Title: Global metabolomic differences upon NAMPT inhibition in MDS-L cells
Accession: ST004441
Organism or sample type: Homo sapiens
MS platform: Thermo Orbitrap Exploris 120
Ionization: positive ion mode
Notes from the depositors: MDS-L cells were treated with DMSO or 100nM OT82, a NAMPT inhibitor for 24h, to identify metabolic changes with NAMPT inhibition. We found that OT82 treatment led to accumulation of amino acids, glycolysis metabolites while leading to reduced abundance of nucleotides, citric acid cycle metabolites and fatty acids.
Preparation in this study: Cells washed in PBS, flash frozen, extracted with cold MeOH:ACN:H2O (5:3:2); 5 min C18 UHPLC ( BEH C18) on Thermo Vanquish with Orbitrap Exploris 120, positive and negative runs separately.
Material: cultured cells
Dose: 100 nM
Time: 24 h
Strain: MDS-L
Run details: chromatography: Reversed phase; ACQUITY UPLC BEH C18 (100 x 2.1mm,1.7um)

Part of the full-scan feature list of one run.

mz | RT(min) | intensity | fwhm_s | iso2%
69.070 | 2.07 | 1.6e5 | 1 | -
136.022 | 2.07 | 8.3e4 | 4 | -
238.907 | 2.07 | 4.9e4 | 11 | -
398.766 | 2.07 | 4.2e4 | 2 | -
792.553 | 2.07 | 4.1e4 | 6 | -
363.214 | 2.07 | 3.7e4 | 2 | -
143.143 | 2.07 | 9.4e4 | 1 | -
306.895 | 2.07 | 7.5e4 | 14 | -
269.211 | 2.07 | 6.8e4 | 13 | -
199.130 | 2.07 | 5.3e4 | 2 | -
270.316 | 2.07 | 5.0e4 | 2 | -
163.075 | 2.07 | 4.7e4 | 2 | -
429.191 | 2.07 | 3.3e4 | 2 | -
808.586 | 2.08 | 3.1e5 | 12 | -
372.311 | 2.08 | 2.8e5 | 2 | -
752.560 | 2.08 | 1.2e5 | 12 | -
353.299 | 2.08 | 1.2e5 | 8 | -
810.602 | 2.08 | 1.0e5 | 12 | -
272.222 | 2.08 | 8.7e4 | 2 | -
374.327 | 2.08 | 8.5e4 | 2 | -
451.173 | 2.08 | 6.5e4 | 1 | -
738.543 | 2.08 | 6.0e4 | 12 | -
265.177 | 2.08 | 5.3e4 | 3 | -
337.199 | 2.08 | 4.3e4 | 9 | -
500.380 | 2.08 | 3.9e4 | 2 | -
316.321 | 2.08 | 3.1e5 | 2 | -
724.528 | 2.08 | 2.7e5 | 12 | -
273.254 | 2.08 | 1.7e5 | 2 | -
265.141 | 2.08 | 1.3e5 | 3 | -
263.162 | 2.08 | 8.5e4 | 4 | -
223.169 | 2.08 | 8.1e4 | 4 | -
312.290 | 2.08 | 7.3e4 | 2 | -
321.204 | 2.08 | 6.2e4 | 6 | -
788.558 | 2.08 | 5.8e4 | 8 | -
752.521 | 2.08 | 5.6e4 | 7 | -
309.204 | 2.08 | 4.6e4 | 12 | -
119.029 | 2.08 | 4.1e4 | 4 | -
268.188 | 2.08 | 4.0e4 | 1 | -
254.211 | 2.08 | 3.8e4 | 1 | -
205.159 | 2.08 | 3.2e4 | 3 | -
113.071 | 2.09 | 3.7e5 | 1 | -
191.164 | 2.09 | 2.0e5 | 2 | -
211.169 | 2.09 | 1.5e5 | 2 | -
193.159 | 2.09 | 1.2e5 | 2 | -
266.152 | 2.09 | 1.2e5 | 2 | -
175.148 | 2.09 | 9.3e4 | 2 | -
762.592 | 2.09 | 6.9e4 | 12 | -
409.220 | 2.09 | 2.1e5 | 3 | -
272.295 | 2.09 | 1.9e5 | 2 | -
255.159 | 2.09 | 1.5e5 | 2 | -
139.112 | 2.09 | 1.2e5 | 3 | -
389.727 | 2.09 | 7.5e4 | 9 | -
411.740 | 2.09 | 6.6e4 | 8 | -
332.316 | 2.09 | 4.7e4 | 3 | -
115.112 | 2.09 | 3.7e4 | 2 | -
283.263 | 2.09 | 3.6e4 | 6 | -
287.889 | 2.09 | 2.9e4 | 5 | -
91.054 | 2.10 | 3.2e5 | 2 | -
352.793 | 2.10 | 1.6e5 | 11 | -
91.055 | 2.10 | 1.3e5 | 2 | -
415.261 | 2.10 | 1.2e5 | 11 | -
353.801 | 2.10 | 7.5e4 | 11 | -
281.248 | 2.10 | 5.4e4 | 8 | -
179.093 | 2.10 | 5.0e4 | 3 | -
796.585 | 2.10 | 4.5e4 | 6 | -
402.735 | 2.10 | 3.9e4 | 4 | -
414.253 | 2.10 | 3.7e4 | 1 | -
344.215 | 2.10 | 3.5e4 | 4 | -
216.923 | 2.10 | 2.8e5 | 9 | -
258.279 | 2.10 | 2.3e5 | 2 | -
474.270 | 2.10 | 1.3e5 | 3 | -
294.865 | 2.10 | 1.2e5 | 11 | -
728.521 | 2.10 | 9.1e4 | 10 | -
218.920 | 2.10 | 9.0e4 | 8 | -
199.180 | 2.10 | 8.5e4 | 23 | -
420.885 | 2.10 | 8.1e4 | 4 | -
790.574 | 2.10 | 7.1e4 | 3 | -
536.166 | 2.10 | 6.8e4 | 11 | -
508.857 | 2.10 | 6.8e4 | 5 | -
80.948 | 2.10 | 6.7e4 | 4 | -
495.199 | 2.10 | 6.0e4 | 2 | -
498.902 | 2.10 | 5.7e4 | 8 | -
135.080 | 2.10 | 4.8e4 | 2 | -
168.919 | 2.10 | 4.8e4 | 5 | -
848.539 | 2.10 | 4.5e4 | 6 | -
740.047 | 2.10 | 4.3e4 | 5 | -
814.573 | 2.10 | 3.6e4 | 3 | -
224.992 | 2.10 | 3.3e4 | 4 | -
497.236 | 2.10 | 3.2e4 | 3 | -
83.060 | 2.11 | 4.5e5 | 1 | -
130.533 | 2.11 | 4.0e5 | 18 | -
755.540 | 2.11 | 2.3e5 | 10 | -
177.164 | 2.11 | 1.8e5 | 2 | -
90.008 | 2.11 | 1.8e5 | 5 | -
430.914 | 2.11 | 1.8e5 | 5 | -
227.125 | 2.11 | 1.5e5 | 2 | -
195.174 | 2.11 | 1.2e5 | 2 | -
407.756 | 2.11 | 1.0e5 | 8 | -
832.585 | 2.11 | 8.1e4 | 10 | -
834.602 | 2.11 | 7.6e4 | 13 | -
793.544 | 2.11 | 6.5e4 | 9 | -
74.060 | 2.11 | 5.6e4 | 3 | -
764.559 | 2.11 | 5.0e4 | 8 | -
502.302 | 2.11 | 4.6e4 | 3 | -
180.138 | 2.11 | 4.6e4 | 4 | -
319.188 | 2.11 | 4.1e4 | 4 | -
305.172 | 2.11 | 4.1e4 | 5 | -
255.232 | 2.11 | 3.9e4 | 5 | -
742.538 | 2.11 | 3.6e4 | 2 | -
427.220 | 2.11 | 3.4e4 | 3 | -
374.882 | 2.11 | 3.4e4 | 5 | -
328.248 | 2.11 | 3.1e4 | 3 | -
381.330 | 2.11 | 3.0e4 | 3 | -
124.087 | 2.11 | 4.2e5 | 1 | -
295.227 | 2.11 | 2.9e5 | 2 | -
313.238 | 2.11 | 1.9e5 | 2 | -
242.284 | 2.11 | 1.6e5 | 4 | -
301.076 | 2.11 | 1.4e5 | 2 | -
171.138 | 2.11 | 1.3e5 | 4 | -
99.056 | 2.11 | 1.2e5 | 4 | -
440.869 | 2.11 | 1.1e5 | 7 | -
213.600 | 2.11 | 9.6e4 | 1 | -
151.075 | 2.11 | 8.4e4 | 2 | -
153.127 | 2.11 | 7.1e4 | 3 | -
321.240 | 2.11 | 5.7e4 | 8 | -
430.840 | 2.11 | 5.3e4 | 7 | -
362.853 | 2.11 | 4.8e4 | 9 | -
175.112 | 2.11 | 4.0e4 | 2 | -
108.518 | 2.11 | 3.7e4 | 3 | -
237.149 | 2.11 | 3.6e4 | 3 | -
772.525 | 2.11 | 3.3e4 | 3 | -
116.107 | 2.11 | 3.2e4 | 1 | -
114.055 | 2.11 | 3.1e4 | 2 | -
756.553 | 2.11 | 2.2e5 | 10 | -
809.589 | 2.11 | 1.8e5 | 11 | -
416.352 | 2.11 | 1.7e5 | 2 | -
806.570 | 2.11 | 1.7e5 | 11 | -
750.544 | 2.11 | 1.3e5 | 12 | -
398.327 | 2.11 | 1.2e5 | 2 | -
768.589 | 2.11 | 1.2e5 | 9 | -
185.154 | 2.11 | 1.0e5 | 2 | -
822.524 | 2.11 | 9.1e4 | 8 | -
702.544 | 2.11 | 7.5e4 | 11 | -
352.898 | 2.11 | 7.2e4 | 8 | -
766.538 | 2.11 | 6.6e4 | 8 | -
802.536 | 2.11 | 6.2e4 | 2 | -
173.078 | 2.11 | 5.1e4 | 5 | -
197.154 | 2.11 | 4.8e4 | 1 | -
284.910 | 2.11 | 4.5e4 | 6 | -
164.930 | 2.11 | 4.2e4 | 9 | -
717.563 | 2.11 | 4.0e4 | 9 | -
98.984 | 2.11 | 3.8e4 | 2 | -
828.552 | 2.11 | 3.7e4 | 3 | -
167.143 | 2.11 | 3.5e4 | 1 | -
435.235 | 2.11 | 3.5e4 | 4 | -
363.214 | 2.11 | 3.3e4 | 3 | -
141.102 | 2.11 | 3.2e4 | 3 | -
75.100 | 2.11 | 3.2e4 | 4 | -
780.553 | 2.12 | 3.2e5 | 10 | -
453.168 | 2.12 | 3.2e5 | 1 | -
768.554 | 2.12 | 2.5e5 | 11 | -
362.926 | 2.12 | 1.9e5 | 6 | -
192.138 | 2.12 | 1.6e5 | 2 | -
804.552 | 2.12 | 1.4e5 | 8 | -
327.214 | 2.12 | 1.1e5 | 7 | -
375.212 | 2.12 | 8.1e4 | 2 | -
319.225 | 2.12 | 6.4e4 | 6 | -
249.146 | 2.12 | 5.9e4 | 7 | -
307.188 | 2.12 | 5.0e4 | 10 | -
322.259 | 2.12 | 5.0e4 | 8 | -
729.525 | 2.12 | 4.7e4 | 8 | -
277.179 | 2.12 | 4.3e4 | 2 | -
283.191 | 2.12 | 4.3e4 | 2 | -
719.542 | 2.12 | 4.2e4 | 11 | -
381.225 | 2.12 | 4.2e4 | 3 | -
200.996 | 2.12 | 3.7e4 | 4 | -
346.223 | 2.12 | 3.6e4 | 1 | -
199.169 | 2.12 | 3.0e4 | 2 | -
372.882 | 2.12 | 1.3e5 | 8 | -
830.568 | 2.12 | 1.2e5 | 8 | -
323.183 | 2.12 | 7.3e4 | 3 | -
348.326 | 2.12 | 7.1e4 | 2 | -
742.574 | 2.12 | 6.7e4 | 12 | -
272.258 | 2.12 | 6.5e4 | 2 | -
342.278 | 2.12 | 6.2e4 | 5 | -
595.015 | 2.12 | 5.6e4 | 2 | -
165.091 | 2.12 | 4.9e4 | 1 | -
790.537 | 2.12 | 4.7e4 | 5 | -
181.122 | 2.12 | 4.7e4 | 2 | -
593.017 | 2.12 | 4.3e4 | 1 | -
323.147 | 2.12 | 4.1e4 | 2 | -
776.559 | 2.12 | 3.8e4 | 8 | -
769.054 | 2.12 | 3.5e4 | 2 | -
739.545 | 2.12 | 3.3e4 | 3 | -
566.889 | 2.12 | 3.1e4 | 5 | -
242.925 | 2.12 | 3.0e4 | 2 | -
294.939 | 2.13 | 1.2e5 | 6 | -
493.241 | 2.13 | 1.0e5 | 3 | -
297.133 | 2.13 | 9.8e4 | 3 | -
112.520 | 2.13 | 9.1e4 | 4 | -
418.748 | 2.13 | 8.5e4 | 2 | -
446.311 | 2.13 | 8.5e4 | 2 | -
330.316 | 2.13 | 8.1e4 | 2 | -
383.243 | 2.13 | 7.1e4 | 2 | -
746.510 | 2.13 | 6.0e4 | 11 | -
489.340 | 2.13 | 3.2e4 | 2 | -
418.280 | 2.13 | 1.5e5 | 2 | -
274.201 | 2.13 | 8.2e4 | 2 | -
488.873 | 2.13 | 3.4e4 | 2 | -
304.894 | 2.14 | 3.1e5 | 8 | -
311.185 | 2.14 | 8.2e4 | 2 | -
291.157 | 2.14 | 6.7e4 | 2 | -
439.209 | 2.14 | 6.6e4 | 2 | -
225.149 | 2.14 | 5.6e4 | 2 | -
333.204 | 2.14 | 5.3e4 | 10 | -
257.175 | 2.14 | 4.7e4 | 2 | -
239.163 | 2.14 | 4.2e4 | 2 | -
302.233 | 2.14 | 3.6e4 | 4 | -
305.209 | 2.14 | 3.3e4 | 2 | -
253.180 | 2.14 | 3.1e4 | 2 | -
299.183 | 2.14 | 3.4e5 | 6 | -
158.964 | 2.14 | 3.0e5 | 5 | -
113.071 | 2.14 | 2.4e5 | 1 | -
453.188 | 2.14 | 2.3e5 | 2 | -
327.008 | 2.14 | 1.8e5 | 1 | -
329.005 | 2.14 | 1.6e5 | 1 | -
331.002 | 2.14 | 6.5e4 | 1 | -
225.196 | 2.14 | 3.9e4 | 1 | -
357.261 | 2.14 | 3.6e4 | 2 | -
330.337 | 2.15 | 3.8e5 | 1 | -
198.185 | 2.15 | 3.0e5 | 2 | -
404.220 | 2.15 | 1.7e5 | 1 | -
507.257 | 2.15 | 1.3e5 | 3 | -
314.305 | 2.15 | 1.0e5 | 2 | -
256.300 | 2.15 | 8.8e4 | 5 | -
131.035 | 2.15 | 4.5e4 | 10 | -
530.390 | 2.15 | 4.1e4 | 1 | -
823.380 | 2.15 | 2.9e5 | 1 | -
194.154 | 2.15 | 7.4e4 | 4 | -
431.206 | 2.15 | 6.0e4 | 4 | -
286.311 | 2.15 | 4.1e4 | 2 | -
572.358 | 2.16 | 1.0e5 | 1 | -
298.347 | 2.16 | 8.2e4 | 2 | -
102.092 | 2.16 | 3.4e4 | 6 | -
119.087 | 2.16 | 2.5e5 | 1 | -
856.375 | 2.16 | 2.4e5 | 1 | -
135.079 | 2.16 | 1.8e5 | 2 | -
447.257 | 2.16 | 1.3e5 | 3 | -
234.071 | 2.16 | 1.1e5 | 3 | -
462.249 | 2.16 | 1.1e5 | 2 | -
279.123 | 2.16 | 1.0e5 | 2 | -
335.058 | 2.16 | 9.0e4 | 2 | -
147.065 | 2.16 | 8.6e4 | 1 | -
151.112 | 2.16 | 7.0e4 | 3 | -
551.161 | 2.16 | 6.9e4 | 2 | -
263.128 | 2.16 | 6.7e4 | 2 | -
538.122 | 2.16 | 5.5e4 | 2 | -
188.546 | 2.16 | 5.4e4 | 2 | -
315.214 | 2.16 | 4.9e4 | 3 | -
165.076 | 2.16 | 3.7e5 | 2 | -
277.096 | 2.16 | 2.3e5 | 3 | -
919.385 | 2.16 | 2.2e5 | 1 | -
244.074 | 2.16 | 1.8e5 | 2 | -
502.280 | 2.16 | 1.5e5 | 2 | -
254.585 | 2.16 | 1.5e5 | 4 | -
257.580 | 2.16 | 1.4e5 | 1 | -
375.135 | 2.16 | 1.4e5 | 1 | -
883.335 | 2.16 | 1.3e5 | 2 | -
277.107 | 2.16 | 1.2e5 | 1 | -
177.055 | 2.16 | 1.2e5 | 1 | -
441.173 | 2.16 | 1.2e5 | 2 | -
476.264 | 2.16 | 1.1e5 | 2 | -
444.168 | 2.16 | 9.4e4 | 2 | -
278.093 | 2.16 | 9.3e4 | 3 | -
249.206 | 2.16 | 9.0e4 | 2 | -
242.011 | 2.16 | 8.7e4 | 2 | -
510.134 | 2.16 | 8.2e4 | 2 | -
474.285 | 2.16 | 7.4e4 | 2 | -
129.055 | 2.16 | 6.6e4 | 1 | -
149.023 | 2.16 | 6.4e4 | 2 | -
133.063 | 2.16 | 6.4e4 | 3 | -
296.609 | 2.16 | 5.8e4 | 2 | -
401.287 | 2.16 | 5.5e4 | 3 | -
107.518 | 2.16 | 3.8e4 | 2 | -
515.136 | 2.17 | 4.7e5 | 3 | 22
256.582 | 2.17 | 3.1e5 | 2 | -
271.188 | 2.17 | 2.0e5 | 2 | -
483.249 | 2.17 | 1.6e5 | 2 | -
264.588 | 2.17 | 1.4e5 | 3 | -
441.674 | 2.17 | 1.3e5 | 1 | -
455.174 | 2.17 | 9.7e4 | 2 | -
376.084 | 2.17 | 8.4e4 | 2 | -
297.243 | 2.17 | 8.0e4 | 15 | -
793.956 | 2.17 | 6.5e4 | 1 | -
600.843 | 2.17 | 6.2e4 | 2 | -
469.131 | 2.17 | 5.2e4 | 2 | -
573.169 | 2.17 | 2.0e5 | 2 | -
537.119 | 2.17 | 1.9e5 | 3 | -
236.069 | 2.17 | 1.4e5 | 2 | -
495.152 | 2.17 | 1.4e5 | 4 | -
502.301 | 2.17 | 7.1e4 | 2 | -
445.314 | 2.17 | 5.4e4 | 4 | -
413.197 | 2.17 | 5.3e4 | 3 | -
673.094 | 2.17 | 4.7e4 | 3 | -
376.357 | 2.17 | 4.6e4 | 2 | -
177.127 | 2.17 | 4.3e4 | 2 | -
446.254 | 2.18 | 4.5e5 | 2 | -
472.269 | 2.18 | 2.9e5 | 1 | -
499.280 | 2.18 | 2.8e5 | 2 | -
869.378 | 2.18 | 1.9e5 | 3 | -
473.264 | 2.18 | 1.5e5 | 2 | -
641.156 | 2.18 | 1.2e5 | 3 | -
515.275 | 2.18 | 7.2e4 | 2 | -
586.353 | 2.18 | 6.3e4 | 3 | -
255.085 | 2.18 | 6.3e4 | 2 | -
255.195 | 2.18 | 4.9e4 | 2 | -
116.524 | 2.18 | 4.7e4 | 1 | -
109.524 | 2.18 | 4.6e4 | 2 | -
839.420 | 2.18 | 3.9e4 | 2 | -
281.295 | 2.18 | 3.2e5 | 3 | -
99.512 | 2.18 | 3.0e5 | 2 | -
172.170 | 2.18 | 1.4e5 | 1 | -
709.144 | 2.18 | 7.0e4 | 2 | -
103.956 | 2.18 | 4.8e4 | 5 | -
762.591 | 2.18 | 4.0e4 | 1 | -
340.321 | 2.19 | 2.5e5 | 1 | -
88.076 | 2.19 | 1.3e5 | 12 | -
293.172 | 2.19 | 9.2e4 | 2 | -
165.113 | 2.19 | 7.6e4 | 2 | -
201.185 | 2.19 | 6.6e4 | 1 | -
181.988 | 2.19 | 5.6e4 | 2 | -
288.217 | 2.19 | 4.1e4 | 1 | -
69.045 | 2.19 | 9.5e4 | 2 | -
402.358 | 2.20 | 1.5e5 | 2 | -
183.988 | 2.20 | 1.2e5 | 2 | -
410.348 | 2.20 | 6.8e4 | 1 | -
498.400 | 2.20 | 6.3e4 | 1 | -
702.544 | 2.20 | 4.9e4 | 1 | -
101.071 | 2.20 | 2.9e5 | 3 | -
91.055 | 2.20 | 2.7e5 | 4 | -
166.097 | 2.20 | 9.7e4 | 3 | -
125.071 | 2.20 | 9.2e4 | 2 | -
74.060 | 2.20 | 7.2e4 | 7 | -
454.374 | 2.20 | 6.1e4 | 2 | -
830.569 | 2.20 | 4.6e4 | 2 | -
393.740 | 2.20 | 9.0e4 | 5 | -
709.661 | 2.20 | 8.8e4 | 2 | -
134.095 | 2.20 | 8.8e4 | 3 | -
305.172 | 2.20 | 7.5e4 | 2 | -
86.097 | 2.20 | 4.5e4 | 2 | -
240.269 | 2.21 | 2.7e5 | 3 | -
408.293 | 2.21 | 9.7e4 | 2 | -
168.919 | 2.21 | 8.6e4 | 4 | -
710.664 | 2.21 | 7.3e4 | 2 | -
459.329 | 2.21 | 6.0e4 | 5 | -
270.316 | 2.21 | 5.8e4 | 5 | -
164.930 | 2.21 | 4.7e4 | 7 | -
80.037 | 2.21 | 2.4e5 | 9 | -
90.507 | 2.21 | 1.7e5 | 3 | -
256.227 | 2.21 | 8.6e4 | 2 | -
238.907 | 2.21 | 4.8e4 | 6 | -
372.882 | 2.22 | 1.7e5 | 10 | -
209.946 | 2.22 | 1.6e5 | 7 | -
155.994 | 2.22 | 9.7e4 | 4 | -
294.866 | 2.22 | 7.5e4 | 8 | -
319.189 | 2.22 | 6.1e4 | 3 | -
91.505 | 2.22 | 6.0e4 | 4 | -
747.574 | 2.22 | 5.9e4 | 5 | -
451.209 | 2.22 | 2.2e5 | 3 | -
90.008 | 2.22 | 1.3e5 | 4 | -
134.097 | 2.22 | 1.1e5 | 3 | -
278.209 | 2.22 | 9.5e4 | 2 | -
139.963 | 2.22 | 7.0e4 | 5 | -
92.058 | 2.22 | 5.5e4 | 1 | -
704.523 | 2.22 | 5.3e4 | 4 | -
786.601 | 2.22 | 5.0e4 | 4 | -
114.966 | 2.22 | 3.6e4 | 4 | -
149.988 | 2.22 | 3.6e4 | 3 | -
804.552 | 2.23 | 8.6e4 | 8 | -
81.053 | 2.23 | 7.7e4 | 6 | -
103.956 | 2.23 | 7.1e4 | 13 | -
807.572 | 2.23 | 5.1e4 | 2 | -
810.599 | 2.23 | 4.6e4 | 2 | -
329.160 | 2.23 | 1.2e5 | 6 | -
343.212 | 2.23 | 7.2e4 | 2 | -
389.727 | 2.23 | 6.3e4 | 3 | -
430.259 | 2.23 | 5.3e4 | 2 | -
426.358 | 2.24 | 1.7e5 | 2 | -
440.869 | 2.24 | 1.5e5 | 9 | -
158.096 | 2.24 | 1.0e5 | 104 | -
79.029 | 2.24 | 1.0e5 | 5 | -
412.327 | 2.24 | 1.0e5 | 1 | -
138.995 | 2.24 | 9.5e4 | 4 | -
80.948 | 2.24 | 7.6e4 | 6 | -
498.400 | 2.24 | 7.5e4 | 2 | -
456.353 | 2.24 | 7.3e4 | 2 | -
790.537 | 2.24 | 7.1e4 | 2 | -
452.213 | 2.24 | 7.0e4 | 4 | -
111.969 | 2.24 | 6.1e4 | 2 | -
108.023 | 2.24 | 5.9e4 | 1 | -
